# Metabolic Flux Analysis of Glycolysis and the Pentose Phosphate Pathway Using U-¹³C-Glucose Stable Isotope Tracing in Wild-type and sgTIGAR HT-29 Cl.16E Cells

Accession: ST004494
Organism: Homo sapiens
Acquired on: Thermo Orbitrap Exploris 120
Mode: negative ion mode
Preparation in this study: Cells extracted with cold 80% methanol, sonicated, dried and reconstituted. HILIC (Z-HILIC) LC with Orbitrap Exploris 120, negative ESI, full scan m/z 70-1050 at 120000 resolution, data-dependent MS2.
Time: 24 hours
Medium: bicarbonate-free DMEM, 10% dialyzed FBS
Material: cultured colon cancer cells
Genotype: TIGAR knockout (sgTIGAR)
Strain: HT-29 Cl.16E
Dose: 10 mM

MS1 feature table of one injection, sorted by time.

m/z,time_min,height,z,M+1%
121.321,0.35,2.3e5,-,-
750.406,0.35,2.0e5,-,-
410.222,0.35,1.8e6,1,23
250.145,0.35,1.7e6,1,16
402.135,0.35,7.9e5,-,-
381.247,0.35,6.2e5,-,-
429.195,0.35,6.0e5,-,-
547.307,0.35,5.2e5,-,-
101.061,0.35,5.0e5,-,-
457.226,0.35,4.8e5,-,-
507.288,0.35,4.7e5,-,-
219.175,0.35,3.8e5,-,-
413.339,0.35,3.4e5,-,-
353.215,0.35,3.4e5,-,-
126.905,0.35,2.9e5,-,-
349.242,0.35,2.8e5,-,-
866.505,0.35,2.4e5,-,-
420.250,0.35,2.2e5,-,-
899.346,0.36,1.6e6,1,53
221.155,0.36,1.2e6,-,-
311.296,0.36,8.5e5,-,-
359.165,0.36,8.3e5,-,-
413.197,0.36,6.3e5,-,-
427.053,0.36,5.3e5,-,-
367.231,0.36,4.1e5,-,-
911.346,0.36,1.9e6,1,74
504.367,0.36,1.9e6,-,-
503.364,0.36,1.9e6,-,-
211.134,0.36,1.8e6,1,19
498.347,0.36,1.6e6,-,-
500.354,0.36,1.6e6,-,-
499.351,0.36,1.6e6,-,-
658.517,0.36,1.5e6,1,48
309.280,0.36,1.3e6,-,-
492.046,0.36,1.2e6,-,-
496.340,0.36,9.7e5,-,-
497.344,0.36,9.6e5,-,-
656.501,0.36,9.0e5,-,-
425.056,0.36,8.8e5,-,-
800.308,0.36,7.9e5,-,-
337.311,0.36,6.7e5,-,-
495.337,0.36,6.5e5,-,-
378.157,0.36,6.1e5,-,-
297.280,0.36,5.7e5,-,-
891.368,0.36,5.5e5,-,-
418.974,0.36,5.4e5,-,-
381.232,0.36,5.3e5,-,-
73.030,0.36,4.7e5,-,-
802.307,0.36,3.2e5,-,-
86.000,0.36,2.9e5,-,-
168.989,0.37,1.8e6,-,-
751.248,0.37,1.6e6,1,49
719.243,0.37,1.4e6,1,44
765.263,0.37,1.2e6,1,34
299.318,0.37,1.1e6,-,-
505.371,0.37,1.0e6,-,-
301.325,0.37,9.4e5,-,-
506.374,0.37,6.5e5,-,-
481.299,0.37,6.0e5,-,-
223.134,0.37,6.0e5,-,-
270.252,0.37,5.8e5,-,-
697.468,0.37,5.7e5,1,70
167.144,0.37,5.6e5,-,-
740.232,0.37,5.0e5,-,-
773.533,0.37,5.0e5,-,-
825.539,0.37,5.0e5,-,-
729.297,0.37,4.8e5,-,-
368.977,0.37,4.6e5,-,-
700.436,0.37,4.3e5,-,-
407.187,0.37,4.2e5,-,-
475.262,0.37,4.1e5,-,-
305.249,0.37,1.8e6,-,-
613.541,0.37,1.1e6,1,46
304.236,0.37,1.1e6,-,-
297.311,0.37,9.4e5,-,-
309.174,0.37,8.7e5,-,-
819.518,0.37,8.2e5,-,-
350.125,0.37,7.6e5,-,-
472.056,0.37,7.4e5,-,-
395.244,0.37,7.4e5,-,-
713.322,0.37,7.1e5,-,-
154.991,0.37,6.4e5,-,-
341.270,0.37,6.0e5,-,-
201.025,0.37,5.3e5,-,-
607.367,0.37,5.2e5,-,-
641.573,0.37,4.3e5,-,-
368.242,0.37,4.0e5,-,-
121.769,0.37,2.1e5,-,-
289.087,0.38,1.0e6,-,-
745.502,0.38,8.5e5,-,-
679.281,0.38,6.9e5,-,-
75.700,0.38,6.5e5,-,-
533.455,0.38,6.4e5,-,-
347.151,0.38,4.9e5,-,-
112.986,0.38,4.6e5,-,-
298.072,0.38,4.4e5,-,-
607.358,0.38,4.1e5,-,-
850.597,0.38,4.0e5,-,-
840.576,0.38,3.6e5,-,-
296.299,0.38,3.6e5,-,-
